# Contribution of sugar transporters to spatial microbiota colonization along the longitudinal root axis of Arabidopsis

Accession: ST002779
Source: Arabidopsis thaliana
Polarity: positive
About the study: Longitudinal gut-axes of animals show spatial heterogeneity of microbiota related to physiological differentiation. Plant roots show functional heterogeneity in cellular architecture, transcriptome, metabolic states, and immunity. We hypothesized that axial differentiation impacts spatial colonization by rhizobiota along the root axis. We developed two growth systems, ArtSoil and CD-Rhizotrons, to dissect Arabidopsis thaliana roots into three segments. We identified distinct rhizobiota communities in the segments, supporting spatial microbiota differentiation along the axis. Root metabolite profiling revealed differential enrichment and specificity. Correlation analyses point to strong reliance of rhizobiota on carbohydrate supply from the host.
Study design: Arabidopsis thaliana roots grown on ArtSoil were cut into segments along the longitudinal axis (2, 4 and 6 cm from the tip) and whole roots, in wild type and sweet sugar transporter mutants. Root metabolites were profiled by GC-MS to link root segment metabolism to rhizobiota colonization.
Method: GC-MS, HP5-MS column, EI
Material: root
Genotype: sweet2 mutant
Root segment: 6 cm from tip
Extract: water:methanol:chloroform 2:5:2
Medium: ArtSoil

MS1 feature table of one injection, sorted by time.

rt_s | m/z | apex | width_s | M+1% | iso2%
708 | 91.1 | 7.4e3 | 2 | - | -
708 | 132.0 | 6.4e3 | 2 | - | -
708 | 84.0 | 6.0e3 | 2 | - | -
708 | 103.0 | 5.5e3 | 3 | - | -
708 | 102.0 | 3.2e3 | 2 | - | -
708 | 104.0 | 3.1e3 | 2 | - | -
708 | 114.0 | 1.6e3 | 2 | - | -
708 | 65.0 | 1.5e3 | 3 | - | -
708 | 145.0 | 1.4e3 | 3 | - | -
708 | 105.1 | 5.9e3 | 2 | - | -
708 | 118.0 | 2.2e3 | 2 | - | -
708 | 144.0 | 2.1e3 | 2 | - | -
708 | 159.0 | 2.0e3 | 2 | - | -
708 | 92.0 | 1.4e3 | 2 | - | -
709 | 83.0 | 2.1e3 | 3 | - | -
709 | 173.0 | 1.7e3 | 1 | - | -
709 | 153.0 | 2.4e3 | 2 | - | -
709 | 204.0 | 1.4e3 | 2 | - | -
709 | 187.0 | 1.3e3 | 2 | - | -
710 | 66.9 | 2.2e3 | 9 | - | -
712 | 191.0 | 3.5e3 | 2 | - | -
712 | 333.1 | 2.2e3 | 2 | 28 | -
712 | 332.1 | 3.1e3 | 2 | - | -
712 | 160.0 | 1.6e3 | 2 | - | -
713 | 84.1 | 3.0e3 | 3 | - | -
713 | 112.1 | 1.8e3 | 2 | - | -
713 | 141.1 | 1.8e3 | 3 | - | -
713 | 70.1 | 3.7e3 | 3 | - | -
713 | 98.0 | 2.4e3 | 2 | - | -
713 | 83.0 | 2.4e3 | 2 | - | -
713 | 169.1 | 1.7e3 | 2 | - | -
713 | 99.1 | 4.8e3 | 2 | - | -
713 | 113.1 | 3.9e3 | 2 | - | -
713 | 226.2 | 2.4e3 | 2 | - | -
713 | 86.0 | 2.0e3 | 4 | - | -
713 | 155.1 | 1.8e3 | 3 | - | -
715 | 177.0 | 2.2e3 | 2 | - | -
716 | 130.0 | 6.0e3 | 3 | - | -
716 | 150.0 | 2.6e3 | 6 | - | -
716 | 100.0 | 2.5e3 | 3 | - | -
